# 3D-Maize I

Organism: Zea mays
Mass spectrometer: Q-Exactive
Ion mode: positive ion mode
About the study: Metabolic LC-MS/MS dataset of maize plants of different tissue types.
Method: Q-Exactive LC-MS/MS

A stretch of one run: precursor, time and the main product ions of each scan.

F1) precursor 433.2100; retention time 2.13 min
Ion m/z,RA
111.0457,14
155.0702,100
156.0758,11
173.0807,25
196.0603,34
217.1068,17
224.0588,9
265.9919,7
389.1806,9
433.2066,40

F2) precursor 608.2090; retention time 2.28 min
Ion m/z,RA
130.0668,5
157.0761,29
158.0814,4
166.0521,4
170.0811,21
203.0814,100
204.0851,16
355.1280,11
372.1551,20
373.1599,6

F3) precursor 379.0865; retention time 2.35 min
Ion m/z,RA
95.0117,50
96.0196,45
97.0275,43
113.0224,43
125.0224,18
127.0379,42
128.0458,20
141.0536,50
157.0483,21
169.0472,100

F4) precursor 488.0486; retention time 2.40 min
Ion m/z,RA
158.9744,46
186.9720,25
216.9828,28
234.9897,100
237.9834,23
239.9992,33
255.9942,28
279.9946,23
283.9901,27
382.0287,30

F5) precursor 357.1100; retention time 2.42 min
Ion m/z,RA
166.0499,100
167.0533,12
195.0526,27
196.0574,4

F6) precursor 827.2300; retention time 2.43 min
Ion m/z,RA
113.0212,20
157.0472,19
169.0472,28
185.0422,33
231.0474,31
246.0371,30
379.0874,39
409.0975,100
410.1024,36
440.1162,31

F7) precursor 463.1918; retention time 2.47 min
Ion m/z,RA
80.0257,5
87.0451,6
139.1134,7
196.0607,100
197.0677,8
224.0587,32
225.0655,23
303.0552,27
320.2533,7
391.8841,6

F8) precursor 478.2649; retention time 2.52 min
Ion m/z,RA
93.0348,6
121.0654,7
125.0616,4
149.0597,35
153.0930,7
155.0706,5
177.0552,28
181.0858,29
209.0806,100
478.2681,7

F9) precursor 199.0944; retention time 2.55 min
Ion m/z,RA
88.9698,15
100.0762,18
125.0027,22
128.9508,100
135.9453,34
146.9613,76
153.9556,28
158.9614,33
176.9748,17
199.0942,42

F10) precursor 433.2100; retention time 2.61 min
Ion m/z,RA
83.0497,7
111.0456,13
127.0770,5
129.0548,5
155.0702,100
156.0761,8
173.0809,21
217.1105,14
389.1807,9
433.2072,37

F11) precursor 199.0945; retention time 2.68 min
Ion m/z,RA
88.9688,17
100.0761,22
125.0026,26
128.9508,100
135.9454,33
146.9613,78
153.9580,27
158.9612,34
176.9741,14
199.0944,17

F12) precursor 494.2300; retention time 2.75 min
Ion m/z,RA
93.0345,10
121.0664,15
149.0596,39
153.0929,15
169.0119,5
177.0570,23
181.0857,27
209.0808,100
210.0864,7
229.2061,6

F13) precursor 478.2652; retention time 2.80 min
Ion m/z,RA
85.0297,12
107.0507,12
257.0715,5
272.0964,82
300.0862,40
317.0315,5
317.0654,100
318.0728,11
433.2100,6
478.2710,5

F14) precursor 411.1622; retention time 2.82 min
Ion m/z,RA
87.0453,4
147.0487,4
243.0168,4
301.1437,11
411.1623,100

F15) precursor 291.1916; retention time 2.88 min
Ion m/z,RA
87.0445,69
101.0612,38
172.0967,100
173.1007,14
186.1124,74
187.1183,11

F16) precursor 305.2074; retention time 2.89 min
Ion m/z,RA
90.9781,8
101.0600,60
102.0645,6
186.1124,100
187.1158,14

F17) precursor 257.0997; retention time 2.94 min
Ion m/z,RA
87.0451,9
97.1022,8
111.0453,11
147.1200,5
155.0714,9
191.9307,7
215.0937,6
257.0991,100

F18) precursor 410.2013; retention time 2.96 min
Ion m/z,RA
97.1017,69
98.1058,4
125.0978,84
126.1006,13
141.0199,14
199.1326,100
200.1383,6
217.1433,67
218.1490,6
379.0920,7

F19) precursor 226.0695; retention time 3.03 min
Ion m/z,RA
86.0611,7
90.9771,72
128.9520,5
146.9632,5
158.0812,100
159.0866,9
163.9409,16
166.0522,29
181.9534,13
186.9584,8

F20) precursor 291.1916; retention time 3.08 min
Ion m/z,RA
87.0446,62
101.0612,37
172.0967,100
173.1030,10
186.1154,76
187.1187,9

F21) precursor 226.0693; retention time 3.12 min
Ion m/z,RA
86.0615,10
90.9772,67
128.9523,4
158.0812,100
158.9657,4
159.0869,12
163.9427,17
166.0522,23
181.9529,15
186.9585,5

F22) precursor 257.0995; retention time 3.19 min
Ion m/z,RA
87.0452,9
95.1208,6
155.0721,9
162.1659,6
166.1677,6
211.0300,8
216.9535,9
230.8544,7
239.1525,6
257.0996,100

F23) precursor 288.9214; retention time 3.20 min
Ion m/z,RA
81.0712,6
87.0406,5
87.0454,22
90.9772,100
101.0612,5
123.1176,6
172.0991,31
186.1148,7
220.9382,24
267.0621,8

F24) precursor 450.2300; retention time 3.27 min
Ion m/z,RA
111.0457,13
123.1181,5
155.0702,100
156.0755,8
173.0832,17
217.1101,20
389.1837,11
399.2095,4
433.2066,97
434.2112,26

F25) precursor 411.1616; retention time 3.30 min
Ion m/z,RA
91.0176,3
131.0722,27
231.1406,4
264.9020,3
268.1835,3
305.8831,3
320.8853,3
375.8945,3
411.1622,100

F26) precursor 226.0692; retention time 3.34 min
Ion m/z,RA
90.9772,61
107.0504,3
128.9521,3
158.0812,100
158.9656,3
159.0869,9
163.9404,17
166.0519,8
181.9535,12
226.0718,3

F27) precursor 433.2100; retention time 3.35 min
Ion m/z,RA
83.0506,6
111.0444,15
127.0773,4
129.0561,4
155.0703,100
156.0760,9
173.0808,22
217.1071,15
389.1806,9
433.2095,36

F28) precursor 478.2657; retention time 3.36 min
Ion m/z,RA
155.0720,14
246.0482,7
343.2984,7
433.2104,13
450.2794,7
478.2709,100

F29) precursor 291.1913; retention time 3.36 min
Ion m/z,RA
86.0613,5
87.0455,61
101.0603,35
172.0969,100
173.1015,4
186.1125,73
187.1178,6
235.0666,15
236.0686,3
269.0612,3

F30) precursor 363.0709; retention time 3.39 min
Ion m/z,RA
90.9780,4
123.0079,26
141.0186,21
145.0306,32
146.0331,3
149.0251,5
158.9659,5
169.0133,77
177.0573,100
178.0597,6
